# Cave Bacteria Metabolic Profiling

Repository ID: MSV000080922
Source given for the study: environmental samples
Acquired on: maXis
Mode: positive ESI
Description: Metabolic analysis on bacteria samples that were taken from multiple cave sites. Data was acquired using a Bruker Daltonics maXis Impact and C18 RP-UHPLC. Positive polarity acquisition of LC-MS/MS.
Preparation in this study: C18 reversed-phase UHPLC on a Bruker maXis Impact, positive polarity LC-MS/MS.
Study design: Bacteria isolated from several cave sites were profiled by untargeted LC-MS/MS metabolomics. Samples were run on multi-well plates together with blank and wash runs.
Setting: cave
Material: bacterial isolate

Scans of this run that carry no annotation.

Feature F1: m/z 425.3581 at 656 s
> 30 % | 170.9951, 425.3582
10–30 % | 116.9856, 172.9883, 173.0109, 174.9896, 184.9869, 185.0110, 189.0102, 199.0261

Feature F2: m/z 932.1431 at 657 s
> 30 % | 932.1463
≤ 10 % | 99.0805, 175.1333, 186.1249, 389.2478, 447.2917, 563.3752, 621.4161, 795.5490, 853.5714

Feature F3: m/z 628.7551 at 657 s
> 30 % | 628.7587
10–30 % | 117.0913, 327.2271, 351.2250, 409.2643, 438.2834, 438.7939, 447.2897, 505.3447, 621.4154

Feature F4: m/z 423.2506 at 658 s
> 30 % | 142.9960, 158.9931, 170.9981, 174.9875, 185.0115, 189.0044, 199.0251, 339.1754, 341.2013, 359.2085

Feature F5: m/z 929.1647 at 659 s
> 30 % | 117.0916, 175.1328, 331.2103, 389.2477, 447.2926, 505.3396, 563.3764, 621.4174, 737.4964, 738.5071

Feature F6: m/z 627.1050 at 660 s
> 30 % | 157.1246, 327.2330, 380.2456, 389.2457, 409.2686, 447.2869, 467.3050, 621.4147, 624.0302, 624.3752

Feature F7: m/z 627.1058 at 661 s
> 30 % | 380.7457, 390.2474, 409.2607, 438.2823, 447.2913, 448.2968, 496.3284, 563.3748, 624.0362, 624.3776

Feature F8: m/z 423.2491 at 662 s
> 30 % | 116.9833, 156.9759, 174.9904, 184.9850, 187.0032, 189.0074, 195.0678, 199.0256, 213.0456, 321.1420

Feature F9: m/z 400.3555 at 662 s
> 30 % | 400.3559
10–30 % | 115.9640, 117.9591, 131.9765, 233.1272
≤ 10 % | 116.9726, 119.9580, 141.0014, 151.1232, 247.9326

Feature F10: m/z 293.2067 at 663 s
> 30 % | 115.9640, 117.9607
10–30 % | 116.9683, 119.9547, 133.9754, 211.9493, 229.9588
≤ 10 % | 55.8907, 119.0840, 226.9071

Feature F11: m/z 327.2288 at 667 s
> 30 % | 327.2283
10–30 % | 98.9629, 115.9637, 210.8859, 215.8896, 217.8845, 228.8926, 233.9000, 235.8914, 245.8772

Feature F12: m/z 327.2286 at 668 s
> 30 % | 215.8883, 327.2283
10–30 % | 115.9650, 192.8734, 210.8811, 217.8871, 220.8673, 230.8900, 233.9005, 238.8747

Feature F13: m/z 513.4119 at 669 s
> 30 % | 513.4097
≤ 10 % | 202.0146, 256.2646, 283.2608, 296.1397, 336.8114, 343.2220, 345.2272, 351.2422, 470.3988

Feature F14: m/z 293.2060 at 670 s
> 30 % | 115.9641, 117.9596
10–30 % | 109.1025, 114.9572, 119.9540, 133.9751, 135.9715, 211.9473, 229.9563, 247.9703

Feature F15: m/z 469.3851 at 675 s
> 30 % | 469.3830
10–30 % | 337.1520
≤ 10 % | 127.9765, 170.9933, 199.0246, 206.0179, 230.9977, 249.0719, 339.1800, 466.5390

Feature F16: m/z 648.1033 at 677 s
> 30 % | 648.1050
10–30 % | 233.1797, 389.2492, 409.2600, 621.4375, 633.2543, 646.4852
≤ 10 % | 458.2987, 563.3801, 645.4840

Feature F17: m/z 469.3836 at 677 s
> 30 % | 469.3831
10–30 % | 185.0105, 199.0004
≤ 10 % | 140.0707, 170.9975, 206.9776, 215.0286, 273.0995, 299.1301, 448.0671

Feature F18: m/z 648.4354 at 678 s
> 30 % | 648.4392
10–30 % | 117.0916, 380.2408, 389.2544, 409.2697, 447.2946, 467.3115, 505.3320, 563.3733, 621.4144

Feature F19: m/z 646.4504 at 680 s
> 30 % | 117.0894, 255.1572, 273.1911, 389.2476, 409.2629, 429.8027, 447.2925, 467.3066, 563.3766, 621.4179

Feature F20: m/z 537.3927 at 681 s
> 30 % | 537.3935
10–30 % | 535.3198
≤ 10 % | 185.0050, 189.0061, 329.0222, 363.4309, 381.8051, 472.1808, 521.4012, 534.3234

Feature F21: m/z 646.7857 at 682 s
> 30 % | 175.1330, 233.1728, 380.2465, 389.2522, 409.2638, 447.2893, 448.2909, 496.3279, 496.8377, 563.3676

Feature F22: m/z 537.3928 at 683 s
> 30 % | 537.3933
10–30 % | 535.3222
≤ 10 % | 175.0144, 218.0340, 327.2328, 353.1633, 354.8175, 363.7911, 385.2774, 409.1743

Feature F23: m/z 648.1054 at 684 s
> 30 % | 648.1028
10–30 % | 331.2150, 389.2498, 409.2619, 447.2896, 505.3317
≤ 10 % | 371.2412, 563.3713, 621.4193, 645.4946

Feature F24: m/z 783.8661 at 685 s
> 30 % | 409.2654, 496.3256, 783.8683
10–30 % | 117.0908, 438.2814, 467.3011, 525.3408, 554.3738, 612.4109, 641.4297

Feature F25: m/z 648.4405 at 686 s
> 30 % | 648.4399
10–30 % | 389.2480
≤ 10 % | 117.0899, 186.1243, 321.2362, 371.2380, 447.2933, 467.8101, 505.3271, 621.4179

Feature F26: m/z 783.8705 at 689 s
> 30 % | 783.8696
10–30 % | 233.1748, 409.2704, 429.2890, 438.2831, 447.2892, 467.3038, 496.8265, 554.8721, 737.5130

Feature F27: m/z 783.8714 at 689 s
> 30 % | 438.2855, 783.8687
10–30 % | 351.2282, 389.2500, 409.2650, 447.2971, 467.8160, 496.3323, 496.8239, 554.3654

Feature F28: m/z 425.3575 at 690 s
> 30 % | 425.3575
10–30 % | 153.0221, 170.9943, 174.9898, 184.9869, 185.0107, 187.0073, 189.0065, 195.0663, 341.1980

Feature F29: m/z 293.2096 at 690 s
> 30 % | 115.9642, 117.9603
10–30 % | 98.9616, 119.9554, 211.9455, 229.9572
≤ 10 % | 118.9669, 128.9611, 135.9702, 236.8500

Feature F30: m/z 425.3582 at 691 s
> 30 % | 189.0038, 425.3578
10–30 % | 153.0208, 167.0084, 168.9999, 170.9960, 179.0002, 199.0020, 201.0173, 213.0396

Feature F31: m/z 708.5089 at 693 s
> 30 % | 495.2630, 496.2661, 551.3242, 552.3282, 607.3872, 608.3943, 663.4480, 664.4509
10–30 % | 439.2023, 665.4546

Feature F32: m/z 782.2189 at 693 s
> 30 % | 117.0909, 186.1223, 409.2651, 447.2884, 467.3127, 467.8062, 496.3261, 505.3306, 525.3463, 779.6685

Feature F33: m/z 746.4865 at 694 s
> 30 % | 495.2615, 551.3236, 552.3336, 607.3878, 608.3867, 663.4509, 664.4578
10–30 % | 84.0476, 439.2043, 496.2641

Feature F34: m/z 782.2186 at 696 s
> 30 % | 117.0923, 186.1226, 380.2418, 389.2448, 438.2858, 438.7905, 467.3044, 496.3262, 554.3724, 583.8946

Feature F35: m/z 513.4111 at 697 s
> 30 % | 513.4106
10–30 % | 124.0848, 227.0179, 230.8979, 256.2619, 283.2621, 284.2544, 305.1452, 413.1535
≤ 10 % | 329.1376

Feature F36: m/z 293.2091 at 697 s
> 30 % | 115.9634, 117.9604
10–30 % | 105.0689, 119.9560, 133.9757, 175.1471, 211.9406, 229.9534, 265.0621, 276.1199

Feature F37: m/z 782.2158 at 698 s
> 30 % | 197.1146, 380.2423, 389.2468, 409.2673, 409.7610, 438.2880, 467.3070, 525.3493, 621.4186, 641.9261

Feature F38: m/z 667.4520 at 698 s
> 30 % | 667.4517
10–30 % | 380.2400, 389.2430, 409.7625, 438.7816, 467.3051, 496.3225, 497.3300, 505.3345, 525.3469

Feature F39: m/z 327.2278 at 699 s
> 30 % | 327.2285
10–30 % | 118.9667, 215.8913, 220.8712, 230.8659, 238.8775, 325.2092
≤ 10 % | 217.8849, 235.8927, 243.8844

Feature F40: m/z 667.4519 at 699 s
> 30 % | 667.4493
10–30 % | 117.0910, 380.2537, 410.2657, 447.2936, 503.3191, 505.3350, 563.3781, 622.0175
≤ 10 % | 233.1779

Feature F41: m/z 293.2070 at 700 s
> 30 % | 115.9641, 117.9586
10–30 % | 76.9352, 116.9752, 119.9513, 126.9656, 133.9772, 211.9459, 229.9538, 291.2694

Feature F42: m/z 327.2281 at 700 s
> 30 % | 327.2269
10–30 % | 115.9658, 116.9728, 215.8869, 220.8678, 233.8996, 235.8965, 261.8978, 325.2104
≤ 10 % | 243.8875

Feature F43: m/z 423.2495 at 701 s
> 30 % | 115.9632, 158.9907, 158.9955, 170.9933, 174.9887, 184.9863, 185.0117, 187.0230, 213.0456, 321.1417

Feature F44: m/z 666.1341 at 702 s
> 30 % | 215.1405, 342.2224, 389.2482, 409.2633, 467.3134, 496.3289, 505.3303, 563.3748, 564.3809, 621.4108

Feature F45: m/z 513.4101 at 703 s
> 30 % | 513.4089
10–30 % | 256.2650, 283.2596, 299.1898, 349.9208
≤ 10 % | 124.0914, 173.1326, 221.0203, 287.0497, 343.2229

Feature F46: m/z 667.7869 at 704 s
> 30 % | 667.7853
≤ 10 % | 313.1960, 351.2212, 409.2655, 409.7722, 438.2878, 438.7810, 447.2912, 467.3116, 563.3711

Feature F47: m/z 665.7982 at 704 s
> 30 % | 157.1053, 186.1251, 233.1726, 409.2598, 437.2722, 438.2885, 447.2868, 505.3332, 563.3777, 621.4195

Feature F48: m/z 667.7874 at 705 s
> 30 % | 667.7840
10–30 % | 447.2900
≤ 10 % | 117.0899, 313.2012, 380.2455, 389.2491, 409.2672, 467.3066, 505.3349, 563.3717

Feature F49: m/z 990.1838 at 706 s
> 30 % | 990.1822
10–30 % | 302.2043, 389.2473, 447.2946, 737.4936, 853.5795, 969.6693
≤ 10 % | 186.1203, 621.4102, 679.4565

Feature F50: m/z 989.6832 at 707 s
> 30 % | 989.6837
10–30 % | 117.0886, 177.1230, 186.1252, 206.1391, 273.1888, 679.4570, 737.4955
≤ 10 % | 175.1317, 503.3235

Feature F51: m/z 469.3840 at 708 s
> 30 % | 469.3829
10–30 % | 170.9975, 176.9881, 183.0204, 229.0470, 339.1734, 355.2544, 375.2460
≤ 10 % | 155.0162, 171.0310

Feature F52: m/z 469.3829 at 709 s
> 30 % | 469.3848
10–30 % | 189.0072, 244.2019, 253.0780, 302.2064, 335.1395, 341.1709, 429.1804
≤ 10 % | 191.0108, 466.5426

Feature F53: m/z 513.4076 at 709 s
> 30 % | 513.4119
10–30 % | 283.2664, 343.2147
≤ 10 % | 251.0929, 256.2641, 262.1479, 347.1784, 356.9085, 401.1374, 511.3952

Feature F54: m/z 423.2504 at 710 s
> 30 % | 131.0004, 154.9815, 176.9829, 181.0536, 185.0090, 190.9975, 199.0007, 321.1443, 341.1967, 421.2302

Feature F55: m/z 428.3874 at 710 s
> 30 % | 426.3642, 428.3869
10–30 % | 80.9449, 151.0377, 154.0229, 167.0382, 179.0152, 183.1118, 189.0006, 225.0438

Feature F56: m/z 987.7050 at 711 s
> 30 % | 115.0750, 117.0909, 175.1318, 186.1190, 235.1572, 505.3352, 563.3831, 621.4086, 679.4572, 737.4930

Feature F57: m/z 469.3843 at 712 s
> 30 % | 469.3833
10–30 % | 466.5292
≤ 10 % | 157.0123, 170.0057, 201.0015, 337.9661, 339.1780, 341.1771, 357.2014, 401.3443

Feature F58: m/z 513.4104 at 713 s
> 30 % | 283.2647, 513.4099
10–30 % | 256.2587
≤ 10 % | 132.1017, 141.0675, 156.8480, 200.0276, 233.0820, 233.9767, 352.2224

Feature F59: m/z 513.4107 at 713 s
> 30 % | 513.4095
10–30 % | 256.2583, 257.2689, 274.2783, 299.1968, 343.2235, 345.1552
≤ 10 % | 225.1051, 230.2488, 311.1676

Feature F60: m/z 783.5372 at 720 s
> 30 % | 783.5332
10–30 % | 371.2383, 380.2477, 438.2858, 467.3050, 505.3338, 525.8455, 563.3644, 679.4544, 737.4971

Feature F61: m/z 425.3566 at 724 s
> 30 % | 189.0046, 425.3579
10–30 % | 116.9697, 143.0004, 153.0190, 157.0155, 173.0119, 174.9920, 187.0035, 342.1951

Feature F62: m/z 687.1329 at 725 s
> 30 % | 687.1310
10–30 % | 389.2485, 467.3098, 496.3294, 679.4578, 685.4300
≤ 10 % | 175.1315, 351.2178, 506.3264, 680.4575

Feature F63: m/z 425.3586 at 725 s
> 30 % | 425.3578
10–30 % | 132.9963, 160.9908, 167.0381, 170.9912, 176.9834, 185.0085, 190.0046, 190.9985, 199.0262

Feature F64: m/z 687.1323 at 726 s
> 30 % | 687.1312
10–30 % | 409.2671, 409.7610, 438.2904, 496.3144, 685.4291
≤ 10 % | 247.8302, 381.2492, 467.8040, 497.3410

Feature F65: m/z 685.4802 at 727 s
> 30 % | 371.2357, 409.2642, 447.2896
10–30 % | 438.2846, 458.3097, 467.8063, 496.8255, 505.3320, 526.3533, 554.3718

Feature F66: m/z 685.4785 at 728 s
> 30 % | 371.2410, 380.2491, 380.7476, 447.2975, 467.3045, 496.3210, 505.3321, 525.8445, 563.3693, 679.4584

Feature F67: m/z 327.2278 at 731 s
> 30 % | 327.2267
10–30 % | 115.9638, 192.8773, 215.8900, 233.8985, 325.2125
≤ 10 % | 116.9751, 210.8861, 220.8705, 228.8954

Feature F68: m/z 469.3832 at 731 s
> 30 % | 469.3830
10–30 % | 339.1718, 340.1909
≤ 10 % | 189.0019, 238.1236, 299.1980, 301.2093, 350.3289, 421.3503, 467.5327

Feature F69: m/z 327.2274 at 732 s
> 30 % | 327.2266
10–30 % | 115.9650, 192.8738, 215.8900, 217.8852, 230.8653, 233.8971, 325.2112
≤ 10 % | 202.8739, 235.8929

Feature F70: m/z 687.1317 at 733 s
> 30 % | 687.1308
10–30 % | 685.4296
≤ 10 % | 115.0730, 273.1828, 331.2093, 389.2448, 409.2675, 467.3105, 496.3281, 505.3320

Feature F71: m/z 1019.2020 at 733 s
> 30 % | 1019.2020
10–30 % | 206.1380, 679.4583
≤ 10 % | 157.1040, 186.1148, 388.1378, 389.2494, 437.1806, 447.2837, 624.3755

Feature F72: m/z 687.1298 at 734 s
> 30 % | 687.1311
10–30 % | 496.3277
≤ 10 % | 380.7442, 438.2826, 467.3057, 505.3378, 554.3687, 563.3759, 679.4573, 685.4318

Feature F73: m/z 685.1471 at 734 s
> 30 % | 175.1324, 351.2253, 371.2393, 389.2456, 409.2591, 438.2834, 467.3126, 563.3757, 679.4588, 680.4608

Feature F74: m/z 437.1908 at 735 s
> 30 % | 437.1915
10–30 % | 125.9984, 141.9991, 153.0178, 173.0117, 197.0473, 231.0818, 325.2069, 435.1881, 435.3348

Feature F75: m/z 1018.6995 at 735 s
> 30 % | 1018.6990
10–30 % | 505.3360, 563.3753, 622.4219, 679.4537, 853.5836, 1016.7390
≤ 10 % | 115.0785, 233.1723, 360.2316

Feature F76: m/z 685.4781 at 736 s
> 30 % | 186.1206, 351.2211, 371.2373, 389.2519, 409.2672, 438.2806, 447.2901, 505.3294, 525.3448, 563.3716

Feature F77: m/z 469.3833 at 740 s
> 30 % | 469.3820
10–30 % | 151.0374, 181.0475, 203.0210, 467.5048
≤ 10 % | 168.9829, 195.0655, 213.0317, 228.2169, 339.1879

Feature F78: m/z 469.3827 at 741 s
> 30 % | 469.3843
10–30 % | 140.0675, 170.9930, 176.0027, 339.1859, 466.5271
≤ 10 % | 191.0031, 335.1502, 339.0845, 443.0810

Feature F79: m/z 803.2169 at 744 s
> 30 % | 438.2754, 525.3484, 803.2099
10–30 % | 233.1742, 409.7776, 467.8003, 533.8322, 554.8816, 795.5415, 796.5623

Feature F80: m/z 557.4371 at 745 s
> 30 % | 557.4339
10–30 % | 90.9771, 146.9178, 164.9659, 185.0071, 219.0647, 232.0979, 302.2173, 341.1960, 416.2287

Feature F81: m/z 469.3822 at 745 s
> 30 % | 469.3836
10–30 % | 140.0654
≤ 10 % | 106.0735, 161.0072, 176.9797, 185.0086, 186.9915, 201.0263, 213.0386, 327.2299

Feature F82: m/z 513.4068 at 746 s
> 30 % | 513.4077
10–30 % | 95.0874, 256.2629, 256.2828, 283.2614, 343.2167
≤ 10 % | 131.0184, 142.0130, 286.0732, 446.0817

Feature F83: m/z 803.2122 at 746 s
> 30 % | 737.4966, 803.2131
10–30 % | 175.1282, 438.2852, 554.3660, 563.3698, 583.8815, 621.4062, 686.7948, 799.4691

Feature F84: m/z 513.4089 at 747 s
> 30 % | 513.4072
10–30 % | 283.2617, 321.3114
≤ 10 % | 170.9941, 246.0685, 246.2463, 256.2632, 268.1903, 443.1377, 496.9608

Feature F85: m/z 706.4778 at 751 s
> 30 % | 438.2905, 706.4735
10–30 % | 117.0893, 157.1040, 244.1701, 341.0307, 389.2476, 409.2570, 467.3058, 526.3559

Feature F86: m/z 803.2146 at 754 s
> 30 % | 803.2079
10–30 % | 157.1257, 351.2185, 409.2667, 438.2880, 467.3056, 496.3172, 524.8459, 612.4196, 799.4781

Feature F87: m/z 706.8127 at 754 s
> 30 % | 706.8138
10–30 % | 161.0804, 273.1847, 379.1480, 380.2455, 409.2615, 496.8286, 525.8549, 621.4131, 679.4447

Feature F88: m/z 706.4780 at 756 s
> 30 % | 706.4764
10–30 % | 322.2153, 467.2976, 554.8704
≤ 10 % | 327.2209, 351.2157, 373.2292, 409.7701, 662.4324, 699.9603

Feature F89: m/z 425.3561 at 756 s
> 30 % | 425.3582
10–30 % | 139.0042, 155.0148, 173.0106, 174.9909, 189.0033, 190.9948, 239.0536, 241.0709, 339.1795

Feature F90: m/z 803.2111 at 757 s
> 30 % | 803.2137
10–30 % | 371.2394, 380.2470, 380.7383, 409.2567, 496.3238, 505.3244, 583.3772, 641.4229, 764.2401

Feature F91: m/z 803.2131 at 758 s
> 30 % | 803.2130
10–30 % | 117.0881, 157.1016, 371.2337, 409.2620, 438.2787, 496.3219, 582.8798, 706.4684, 795.5307

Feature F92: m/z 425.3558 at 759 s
> 30 % | 425.3566
10–30 % | 115.9650, 119.9784, 130.9996, 167.0334, 172.9855, 185.0107, 189.0052, 195.0683, 259.2075

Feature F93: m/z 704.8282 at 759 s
> 30 % | 373.2249, 409.2628, 437.2758, 438.7888, 447.2889, 467.3016, 467.8046, 505.3242, 554.3682, 621.4066

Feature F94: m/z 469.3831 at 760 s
> 30 % | 469.3833
10–30 % | 172.9935, 467.5243
≤ 10 % | 188.9978, 219.0441, 291.0638, 304.1589, 355.2683, 383.1526, 466.5204

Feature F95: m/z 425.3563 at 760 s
> 30 % | 189.0047, 425.3584
10–30 % | 90.9793, 174.9879, 175.0072, 184.9800, 185.0074, 228.0637, 342.1941, 359.1760

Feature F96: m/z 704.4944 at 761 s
> 30 % | 117.0919, 186.1207, 351.2196, 389.2498, 438.2856, 447.2919, 467.3054, 496.3307, 505.3249, 679.4546

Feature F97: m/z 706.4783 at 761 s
> 30 % | 706.4769
≤ 10 % | 157.1096, 175.1347, 313.2003, 351.2233, 447.2915, 466.2891, 467.3053, 505.3260, 621.4151

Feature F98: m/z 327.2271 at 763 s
> 30 % | 327.2256
10–30 % | 210.8792, 233.9017, 325.2136
≤ 10 % | 174.8547, 192.8708, 215.8850, 220.8692, 228.8914, 261.8947

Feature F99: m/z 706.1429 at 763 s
> 30 % | 706.1428
10–30 % | 505.3310
≤ 10 % | 186.1206, 389.2458, 409.2581, 438.2833, 438.7871, 467.8091, 621.4136, 679.4600

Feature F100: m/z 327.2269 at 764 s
> 30 % | 327.2270
10–30 % | 117.9578, 215.8869, 230.8701, 233.8996, 235.8935, 238.8771, 244.8844, 325.2094
≤ 10 % | 202.8641

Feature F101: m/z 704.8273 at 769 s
> 30 % | 351.2181, 380.2491, 389.2498, 438.2827, 438.7879, 467.3081, 496.3264, 505.3325, 563.3751, 679.4510

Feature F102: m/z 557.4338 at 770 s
> 30 % | 557.4333
10–30 % | 95.0834, 233.0647, 311.2893, 325.2066, 555.2726
≤ 10 % | 235.0901, 329.2481, 375.2401, 377.1723

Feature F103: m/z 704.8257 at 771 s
> 30 % | 389.2458, 438.2834, 438.7828, 447.2892, 467.2993, 467.8036, 496.3227, 505.3284, 525.3477, 679.4539

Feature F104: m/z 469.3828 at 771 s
> 30 % | 469.3817
10–30 % | 421.2528, 466.5345
≤ 10 % | 141.9608, 153.0568, 215.1166, 267.1201, 307.1159, 335.1352, 339.1841

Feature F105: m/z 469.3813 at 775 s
> 30 % | 469.3831
10–30 % | 83.0595, 287.8744, 301.2135, 466.5262
≤ 10 % | 140.0701, 217.1358, 233.0767, 375.2539, 467.2672

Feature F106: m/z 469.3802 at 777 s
> 30 % | 469.3832
10–30 % | 176.9848, 466.5376
≤ 10 % | 143.9834, 162.9829, 170.9913, 187.0103, 268.9359, 343.2248, 421.2516

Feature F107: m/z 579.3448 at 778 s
> 30 % | 579.3450
10–30 % | 81.9456, 218.0331, 273.0918, 301.1322, 327.2263, 413.2086
≤ 10 % | 143.0143, 250.1842, 329.1977

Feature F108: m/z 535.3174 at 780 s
> 30 % | 535.3199
10–30 % | 90.9770, 220.1779, 275.1255, 300.9723, 301.2123, 329.1867, 335.1169, 426.7935, 434.1675

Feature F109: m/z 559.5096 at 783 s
> 30 % | 557.4351, 559.5120
10–30 % | 235.0899, 327.2298, 328.2194
≤ 10 % | 125.0715, 144.0668, 233.0402, 373.2304, 465.3102

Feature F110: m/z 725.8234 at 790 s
> 30 % | 725.8212
10–30 % | 373.2378, 409.2654, 438.2834, 496.3253, 679.4501, 685.4222, 686.4377
≤ 10 % | 233.1674, 380.2423

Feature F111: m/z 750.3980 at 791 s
> 30 % | 709.3731, 710.3778, 711.3724
10–30 % | 712.3751
≤ 10 % | 235.1384, 344.2261, 693.3453, 713.3776, 725.8176, 726.8290

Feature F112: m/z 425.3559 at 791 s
> 30 % | 425.3554
10–30 % | 88.1159, 158.9976, 173.0080, 174.9882, 185.0060, 239.0652, 341.1935, 359.1974, 377.2552

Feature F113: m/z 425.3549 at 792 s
> 30 % | 425.3553
10–30 % | 126.9681, 156.9981, 171.0022, 172.9905, 173.0106, 185.0064, 199.0250, 205.0197, 341.1772

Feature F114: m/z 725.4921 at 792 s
> 30 % | 725.4902
10–30 % | 437.2663, 438.2804, 447.2823, 679.4523, 685.4246, 686.4269
≤ 10 % | 313.1982, 380.2409, 467.3015

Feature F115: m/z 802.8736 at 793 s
> 30 % | 802.8762
10–30 % | 186.1275, 342.2276, 380.7427, 411.2223, 438.2811, 467.8000, 496.3069, 554.8717, 799.4862

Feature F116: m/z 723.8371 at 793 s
> 30 % | 215.1433, 374.2301, 389.2467, 409.2602, 438.2836, 447.2841, 467.3039, 496.3326, 525.3448, 685.4303

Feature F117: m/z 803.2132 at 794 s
> 30 % | 186.1249, 803.2099
10–30 % | 124.8936, 267.8446, 380.7432, 439.2928, 467.3003, 496.3148, 583.3986, 612.4016

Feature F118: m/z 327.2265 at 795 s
> 30 % | 327.2260
10–30 % | 215.8864, 217.8800, 220.8684, 233.8952, 238.8744, 325.2149
≤ 10 % | 116.9681, 117.9605, 230.8690
